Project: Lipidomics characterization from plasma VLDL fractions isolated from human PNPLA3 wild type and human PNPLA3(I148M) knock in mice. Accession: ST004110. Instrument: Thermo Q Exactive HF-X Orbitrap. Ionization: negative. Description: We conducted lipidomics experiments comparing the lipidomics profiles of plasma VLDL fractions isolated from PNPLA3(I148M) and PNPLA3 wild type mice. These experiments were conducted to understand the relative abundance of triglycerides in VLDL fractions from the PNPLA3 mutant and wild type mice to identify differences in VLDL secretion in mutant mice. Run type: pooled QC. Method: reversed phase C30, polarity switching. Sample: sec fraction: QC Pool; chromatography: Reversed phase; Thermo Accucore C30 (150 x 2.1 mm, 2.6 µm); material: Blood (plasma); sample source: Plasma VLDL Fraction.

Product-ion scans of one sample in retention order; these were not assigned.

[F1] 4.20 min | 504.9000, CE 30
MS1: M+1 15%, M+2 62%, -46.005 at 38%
strong (>30%): 456.698 399.281 85.865 89.026 377.124 366.236 58.951

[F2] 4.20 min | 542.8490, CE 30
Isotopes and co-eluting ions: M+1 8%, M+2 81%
strong (>30%): 330.049 206.241 510.603 75.017 539.580 181.849

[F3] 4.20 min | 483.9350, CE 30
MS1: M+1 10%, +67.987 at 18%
strong (>30%): 61.987 162.142 108.132 442.206 392.369 446.908 55.907 179.130

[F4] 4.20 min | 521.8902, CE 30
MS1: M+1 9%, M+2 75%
strong (>30%): 61.987
medium (5-30%): 162.125 199.074 60.081 205.058

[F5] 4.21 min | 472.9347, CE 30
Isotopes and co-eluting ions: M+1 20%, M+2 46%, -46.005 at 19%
strong (>30%): 214.473
medium (5-30%): 294.105 158.859 78.168 90.137 279.611 73.783 80.356 104.550 63.311 68.451 96.378 148.602

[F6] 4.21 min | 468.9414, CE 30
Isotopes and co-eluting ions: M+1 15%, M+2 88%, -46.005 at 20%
strong (>30%): 458.228 188.917 112.070 141.087 62.037

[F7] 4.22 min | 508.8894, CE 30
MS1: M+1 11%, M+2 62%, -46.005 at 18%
strong (>30%): 283.264 284.268
medium (5-30%): 224.069 332.377 481.578 467.152 193.070 313.709 388.934 357.002 224.082 194.058 189.979

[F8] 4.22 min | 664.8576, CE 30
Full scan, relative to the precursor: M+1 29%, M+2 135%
strong (>30%): 212.048 115.920 158.975
medium (5-30%): 100.933 212.061 256.880 110.061 622.975 125.942 168.829 70.067 101.101 578.579 193.215 60.034 130.884 154.080

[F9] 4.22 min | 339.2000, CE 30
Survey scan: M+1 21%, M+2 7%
strong (>30%): 339.200
weak (<5%): 320.316 297.881 122.898

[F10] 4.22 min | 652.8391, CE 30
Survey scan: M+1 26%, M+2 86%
strong (>30%): 115.920 100.933 158.975
medium (5-30%): 162.091 194.045 245.126 121.996 215.053 228.804 148.102 404.738 92.034 184.892 171.006

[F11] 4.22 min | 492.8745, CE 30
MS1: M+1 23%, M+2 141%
strong (>30%): 420.353 103.049 282.115 313.999

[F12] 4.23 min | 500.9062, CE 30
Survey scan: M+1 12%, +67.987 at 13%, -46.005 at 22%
strong (>30%): 214.142 214.154 286.953 470.408 212.987 235.782 99.885 197.969 348.757

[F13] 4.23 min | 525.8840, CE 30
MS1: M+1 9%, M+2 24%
strong (>30%): 61.987 238.238 261.861 64.075 345.056 58.000 470.666 187.233 278.303 519.484 98.041

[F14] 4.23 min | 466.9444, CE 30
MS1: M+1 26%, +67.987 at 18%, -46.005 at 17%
strong (>30%): 116.146 403.447 316.208 373.127 143.873 143.990 167.218 352.906 245.725 131.057 168.046 178.894 123.892 314.259 72.065 182.998

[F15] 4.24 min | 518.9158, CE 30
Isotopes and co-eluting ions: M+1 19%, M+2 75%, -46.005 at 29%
strong (>30%): 348.345 281.703 296.028 220.819 55.022 131.147 87.976 114.901

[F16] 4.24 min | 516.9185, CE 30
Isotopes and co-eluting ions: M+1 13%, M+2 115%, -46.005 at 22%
strong (>30%): 210.211
medium (5-30%): 210.224 210.201 453.009 365.221 472.567 303.031 136.934 52.901 53.070 72.933

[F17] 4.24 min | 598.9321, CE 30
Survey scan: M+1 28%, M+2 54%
strong (>30%): 210.224 210.212
medium (5-30%): 210.205 578.565 100.933 221.940 414.845 55.015 446.850 302.786 61.957 53.031 101.032 232.854 243.869

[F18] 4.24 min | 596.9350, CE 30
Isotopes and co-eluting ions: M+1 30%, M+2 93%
strong (>30%): 115.920 100.932 84.889 352.130 113.979 333.361 414.668 252.101 58.919 76.004 68.995 187.139 56.022

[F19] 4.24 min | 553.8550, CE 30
strong (>30%): 61.987 400.201 201.872 266.999
medium (5-30%): 150.051 51.011 58.897 53.012 144.970 241.250 82.069 162.213 69.958

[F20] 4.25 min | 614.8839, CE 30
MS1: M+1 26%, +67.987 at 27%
strong (>30%): 115.920 158.974 50.963 195.964 142.179 239.802 166.995 122.075 95.967 381.004 71.010 210.167 260.264 276.962

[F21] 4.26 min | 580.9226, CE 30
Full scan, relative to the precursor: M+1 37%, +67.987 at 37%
strong (>30%): 214.475 214.487 302.605 206.715 55.117 210.275
medium (5-30%): 166.434 115.920 479.284 57.169 119.544 135.593 108.746 445.067 62.568 71.155 56.808 76.169

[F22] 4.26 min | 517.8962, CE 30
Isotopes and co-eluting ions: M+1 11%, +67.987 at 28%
strong (>30%): 61.987
medium (5-30%): 514.044 505.983 65.996 68.038

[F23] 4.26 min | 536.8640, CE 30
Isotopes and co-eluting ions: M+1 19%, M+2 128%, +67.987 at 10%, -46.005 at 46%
strong (>30%): 210.225
medium (5-30%): 402.163 325.217 345.056 50.896 169.036

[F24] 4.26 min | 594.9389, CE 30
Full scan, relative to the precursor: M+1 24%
strong (>30%): 562.009 60.918 130.142 469.091 61.918

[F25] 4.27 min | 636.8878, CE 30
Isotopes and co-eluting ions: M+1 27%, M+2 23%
strong (>30%): 313.112 100.933 381.052 125.886 51.965

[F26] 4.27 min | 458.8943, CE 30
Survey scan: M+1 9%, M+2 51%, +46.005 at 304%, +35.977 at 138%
strong (>30%): 182.191 296.102 52.910 184.167 147.911 169.166 92.981 152.839 86.890

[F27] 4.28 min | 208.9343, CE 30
strong (>30%): 112.985 72.003 61.997 136.017 149.994 114.908 119.927

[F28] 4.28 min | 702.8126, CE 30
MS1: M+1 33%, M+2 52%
strong (>30%): 115.920 100.933 112.843 158.975 477.961 277.162 226.824 130.015 102.069 239.999 119.111

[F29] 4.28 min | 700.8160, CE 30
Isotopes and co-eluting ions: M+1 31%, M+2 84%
strong (>30%): 100.933 115.920 158.975 637.725 429.949 223.973 412.740 494.466 59.996 153.044 411.304 149.139

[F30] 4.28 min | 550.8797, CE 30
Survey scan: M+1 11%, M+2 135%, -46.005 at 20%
strong (>30%): 465.280 100.933 159.008 74.043 304.215

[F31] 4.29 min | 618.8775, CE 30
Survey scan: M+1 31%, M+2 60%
strong (>30%): 210.136 210.148 115.920 100.932
medium (5-30%): 158.975 210.156 519.737 88.977 303.727 341.867 198.118

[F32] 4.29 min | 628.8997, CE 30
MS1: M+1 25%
strong (>30%): 210.208 210.195
medium (5-30%): 210.186 624.975 178.895 106.051 550.266 403.769 184.888 407.479 406.981 185.782 58.954 137.875 190.017

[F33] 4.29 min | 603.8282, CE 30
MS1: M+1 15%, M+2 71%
strong (>30%): 210.164 210.151 210.143 61.987
medium (5-30%): 210.177 384.417 203.954 325.313 140.941 532.272 445.821 145.061

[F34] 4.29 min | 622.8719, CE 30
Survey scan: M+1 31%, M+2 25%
strong (>30%): 385.258 201.797 522.379 313.969 282.856 144.998 89.988 243.017

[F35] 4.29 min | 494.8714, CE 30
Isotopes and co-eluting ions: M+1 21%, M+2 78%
strong (>30%): 213.269 307.973 210.035 50.019

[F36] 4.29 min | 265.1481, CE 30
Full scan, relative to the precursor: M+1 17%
strong (>30%): 265.148
medium (5-30%): 96.959 187.821 188.908 162.088 213.210 176.930 247.896

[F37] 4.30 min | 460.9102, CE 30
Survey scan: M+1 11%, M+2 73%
strong (>30%): 439.877 197.823 400.024 85.011 263.026 51.930 142.171

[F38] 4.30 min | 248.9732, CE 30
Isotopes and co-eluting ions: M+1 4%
strong (>30%): 248.973
weak (<5%): 248.943 248.900 249.003

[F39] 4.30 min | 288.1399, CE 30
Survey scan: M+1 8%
strong (>30%): 245.085 112.985 160.029 195.789 288.140

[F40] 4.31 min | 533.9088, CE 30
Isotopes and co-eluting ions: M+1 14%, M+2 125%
strong (>30%): 61.987
medium (5-30%): 162.081 302.320 395.061 196.946 53.008 472.832 403.465 54.006 50.992

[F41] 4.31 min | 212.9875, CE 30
strong (>30%): 128.009 168.989 112.985
medium (5-30%): 118.923 180.907 166.993
weak (<5%): 169.123 176.995 60.001 172.992 176.919 98.029

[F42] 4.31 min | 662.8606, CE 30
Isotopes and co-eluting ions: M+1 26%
strong (>30%): 115.920 561.938 239.777 100.933 322.765 549.299 384.073 259.050 61.993 556.083 381.463 199.883 295.901 499.874 77.906 50.075

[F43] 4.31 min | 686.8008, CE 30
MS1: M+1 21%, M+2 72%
strong (>30%): 115.920 294.812 496.796 432.489 363.702 100.932 449.037 320.103 217.200 393.663 398.081 119.046 162.061

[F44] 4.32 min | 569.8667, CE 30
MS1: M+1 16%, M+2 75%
strong (>30%): 61.987
medium (5-30%): 284.268 516.162 548.702 436.687 471.048 314.748 232.244 336.275 76.033 87.908 342.850 203.126

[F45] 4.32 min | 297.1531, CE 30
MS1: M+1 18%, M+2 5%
strong (>30%): 297.153
weak (<5%): 283.307 172.129 257.157 247.832 281.128 57.043

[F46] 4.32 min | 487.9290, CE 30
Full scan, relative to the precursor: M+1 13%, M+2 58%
strong (>30%): 61.987
medium (5-30%): 415.169 71.003 335.079 331.159 379.797 346.008 193.794 132.065 339.733 72.994 89.914

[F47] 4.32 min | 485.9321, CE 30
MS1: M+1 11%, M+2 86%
strong (>30%): 211.855 61.987
medium (5-30%): 211.845 141.173 476.200 157.147 400.334 333.770 61.022

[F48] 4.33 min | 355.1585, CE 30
strong (>30%): 355.158 116.928
medium (5-30%): 99.925 141.856 162.069 119.893 180.821

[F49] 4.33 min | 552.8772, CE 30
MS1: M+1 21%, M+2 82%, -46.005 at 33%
strong (>30%): 332.230 484.651 230.051 113.973 545.268 125.851 71.048 338.320 72.031 97.089 79.912 81.904

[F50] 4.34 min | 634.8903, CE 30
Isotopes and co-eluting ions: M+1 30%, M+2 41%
strong (>30%): 213.010 158.975 115.920 100.933 212.997
medium (5-30%): 494.256 327.290 437.799 354.176 315.947 483.581 267.331 82.894 262.918 414.887 263.042 239.207 227.226

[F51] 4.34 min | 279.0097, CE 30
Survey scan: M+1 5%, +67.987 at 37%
strong (>30%): 128.009
medium (5-30%): 232.925 195.793 216.034 155.881 71.088

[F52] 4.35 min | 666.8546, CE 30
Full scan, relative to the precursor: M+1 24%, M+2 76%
strong (>30%): 115.920 100.932 158.975
medium (5-30%): 162.090 172.132 134.827 403.939 228.799 151.849 52.968

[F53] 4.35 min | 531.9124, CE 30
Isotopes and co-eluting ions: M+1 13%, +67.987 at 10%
strong (>30%): 61.987 388.021 62.045 395.112 153.061

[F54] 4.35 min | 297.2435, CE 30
strong (>30%): 297.243
medium (5-30%): 200.182 201.033 265.262 132.896

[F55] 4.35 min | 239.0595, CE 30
strong (>30%): 223.028
medium (5-30%): 195.138 215.615 93.679 61.262 84.646 61.578

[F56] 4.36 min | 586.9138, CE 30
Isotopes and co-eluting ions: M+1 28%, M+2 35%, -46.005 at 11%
strong (>30%): 210.260 210.242
medium (5-30%): 210.218 349.752 115.920 80.916 146.109

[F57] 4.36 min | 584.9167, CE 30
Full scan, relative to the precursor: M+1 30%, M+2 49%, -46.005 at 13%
strong (>30%): 210.240
medium (5-30%): 276.068 115.919 566.034 524.191 338.734 69.977 84.904 146.953 111.012 66.994 83.988 121.023

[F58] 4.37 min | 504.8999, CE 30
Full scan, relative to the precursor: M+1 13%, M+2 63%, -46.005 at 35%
strong (>30%): 210.268
medium (5-30%): 210.256 260.064 162.073 468.275 429.889 92.080 108.918

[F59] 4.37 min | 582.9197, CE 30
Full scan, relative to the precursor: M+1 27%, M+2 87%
strong (>30%): 115.919 123.163 522.072 206.842 118.926

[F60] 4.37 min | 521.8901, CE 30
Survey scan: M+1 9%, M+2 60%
strong (>30%): 61.987
medium (5-30%): 511.458 493.229 79.031
